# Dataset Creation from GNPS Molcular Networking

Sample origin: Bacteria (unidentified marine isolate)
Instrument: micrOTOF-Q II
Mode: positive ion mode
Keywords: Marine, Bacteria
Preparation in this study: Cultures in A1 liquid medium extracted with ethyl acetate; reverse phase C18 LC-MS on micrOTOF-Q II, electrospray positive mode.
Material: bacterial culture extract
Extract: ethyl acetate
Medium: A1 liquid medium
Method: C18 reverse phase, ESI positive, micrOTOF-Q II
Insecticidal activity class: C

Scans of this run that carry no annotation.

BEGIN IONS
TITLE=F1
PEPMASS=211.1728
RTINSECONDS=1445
151.1177 3
140.0362 3
138.1182 5
123.1135 15
114.0173 2
113.0847 4
112.0256 4
110.1014 6
109.0992 84
107.0795 7
105.0668 15
103.0545 2
99.0540 12
98.0639 3
97.0903 8
96.0911 12
95.0804 100
94.9736 2
94.0552 4
93.0682 6
92.0538 3
91.0512 20
END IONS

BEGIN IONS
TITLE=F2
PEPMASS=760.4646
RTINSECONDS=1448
760.4649 100
758.5629 24
757.4489 12
747.5020 6
745.4232 9
744.4454 14
743.4410 38
742.4546 4
741.4491 3
725.4415 3
700.3617 3
699.3034 3
640.3714 6
639.3776 13
625.3988 6
529.3019 3
505.2937 3
473.2354 3
471.2666 3
470.3655 4
443.2859 3
417.2518 4
392.3148 4
374.2044 5
357.1982 4
353.2409 3
329.1804 7
315.1755 5
313.1995 4
175.0908 3
147.0819 4
121.0694 5
109.0968 4
106.0653 5
105.0678 58
93.0660 3
END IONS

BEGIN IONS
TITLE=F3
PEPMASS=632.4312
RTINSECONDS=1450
632.4302 100
630.4044 6
617.4080 12
616.4011 17
615.4091 61
599.3774 5
527.3502 4
525.2933 4
508.3022 3
492.2708 6
491.2831 17
480.3430 3
447.2822 4
446.2773 5
404.2347 3
393.3362 4
377.2648 4
363.2527 4
355.1303 3
343.2163 5
343.1115 3
340.1511 6
333.2338 8
309.1830 4
309.0849 4
300.7204 4
291.2397 14
289.2245 8
271.2005 4
167.1413 3
147.0866 5
144.1038 3
133.0978 4
123.0791 3
121.0653 3
105.0649 8
END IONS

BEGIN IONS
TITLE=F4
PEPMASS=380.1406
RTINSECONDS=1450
380.1375 100
378.3045 1
361.2722 1
360.3169 1
357.3369 1
352.2107 1
348.1826 1
348.1200 1
336.1006 1
321.1242 5
320.1176 27
319.3943 1
319.1139 2
318.0970 3
309.1048 1
308.1184 1
306.2202 1
304.0909 1
295.1246 3
294.2133 1
294.1167 2
293.7751 1
293.1071 13
292.1024 3
289.2230 1
283.2112 1
267.1647 1
262.0580 1
245.0933 1
244.0847 1
210.1179 1
129.0677 1
119.0956 1
118.0725 1
107.0903 1
107.0432 1
END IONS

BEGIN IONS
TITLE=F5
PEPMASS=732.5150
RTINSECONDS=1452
730.4426 98
723.4770 45
716.4865 76
714.9825 62
695.4163 54
683.4047 46
573.4880 62
538.4739 45
476.2865 47
435.3407 54
421.2348 97
419.8061 44
400.2650 70
399.2380 44
398.3058 48
395.2404 66
388.2802 94
383.7545 49
381.3388 84
371.2103 96
370.2458 48
366.1155 46
365.1385 62
353.1922 44
343.1219 62
313.0861 43
309.1898 54
302.1981 50
302.1021 46
295.6883 50
293.2819 61
276.1511 53
275.2629 43
274.1860 47
133.0790 85
107.0857 100
END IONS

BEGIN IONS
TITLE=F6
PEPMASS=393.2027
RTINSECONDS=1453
391.2581 31
391.0995 27
375.2417 28
374.3297 22
366.2256 21
361.1816 26
357.1943 62
340.1711 25
339.1752 26
335.1627 21
334.2339 21
333.1661 23
318.1770 29
317.2149 26
315.2224 25
314.1183 25
312.1446 23
302.1707 24
288.7872 33
287.2057 50
275.0817 26
274.0633 25
267.1052 31
222.2389 32
179.0782 28
169.1143 26
130.0656 28
128.0546 44
117.0691 21
110.1364 20
109.1057 28
109.0615 33
105.0688 100
97.0609 30
95.0892 24
93.0633 96
END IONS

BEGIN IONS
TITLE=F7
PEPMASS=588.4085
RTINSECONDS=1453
588.4136 100
586.3998 6
573.3749 19
572.3860 59
571.3797 99
556.3371 8
555.3459 7
527.3583 7
507.3243 7
448.2596 19
447.2577 65
439.2940 6
419.3474 8
403.2125 11
385.1993 6
382.9245 6
379.2520 8
375.7721 6
360.2116 11
359.2096 12
343.2219 7
339.1700 6
335.2618 6
333.2597 9
315.1905 13
311.2210 6
291.2289 6
289.2012 27
137.0441 8
133.0806 15
121.0699 10
115.0472 10
109.0982 8
107.0494 10
103.0330 14
89.0569 8
END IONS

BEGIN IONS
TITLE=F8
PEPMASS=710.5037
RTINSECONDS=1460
708.4876 100
693.4816 8
692.4635 18
691.4572 29
580.3585 2
579.3451 4
537.4730 2
423.2329 2
422.2264 7
421.2282 31
401.2509 3
400.2538 8
399.2467 39
353.2128 2
321.2412 5
321.1392 2
316.1184 7
309.1950 2
303.2227 3
278.2136 2
277.2245 5
133.0797 3
121.0621 4
95.0801 4
END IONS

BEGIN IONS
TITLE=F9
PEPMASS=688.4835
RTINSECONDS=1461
688.4846 3
421.2297 5
401.2485 2
400.2497 18
399.2498 100
353.2079 3
327.1983 2
300.1668 2
299.1609 24
291.2377 3
289.2349 3
109.0960 3
95.0841 3
END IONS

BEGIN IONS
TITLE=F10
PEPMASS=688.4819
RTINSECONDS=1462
549.4824 3
421.2327 4
400.2509 14
399.2485 100
337.3078 2
299.1619 18
291.2405 3
275.2707 3
133.0897 2
END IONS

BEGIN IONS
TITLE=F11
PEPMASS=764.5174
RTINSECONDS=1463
764.5118 100
749.4809 2
748.4822 11
747.4919 21
745.3287 2
624.3459 3
577.4919 2
492.3053 2
486.2979 2
466.2736 2
456.3052 2
445.3030 2
423.4396 2
422.2391 6
421.2357 22
418.2282 2
400.2524 6
399.2476 44
397.2975 2
377.2296 2
369.2152 2
367.1607 2
366.2858 3
364.2842 3
345.1443 2
334.2664 2
333.2514 2
321.1433 7
309.1853 2
299.1803 2
289.2219 3
264.1729 3
173.1060 2
133.0907 2
125.1287 2
121.0720 2
END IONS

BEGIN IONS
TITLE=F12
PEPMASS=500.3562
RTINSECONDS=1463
498.3095 8
497.4489 7
486.3338 8
484.3309 23
483.3229 62
481.3271 8
473.2024 6
417.3362 5
413.2402 6
400.3722 7
398.2401 5
391.1549 7
389.2883 5
360.2157 12
359.2035 100
347.2257 6
345.1038 6
334.2382 8
333.2440 16
330.0923 6
318.9683 7
315.2185 9
299.1525 7
291.2383 21
290.2226 6
289.2147 37
271.1440 9
133.0800 20
125.1285 5
121.0620 16
115.0908 7
105.0626 14
104.1092 11
102.1237 14
102.0721 8
101.0684 39
END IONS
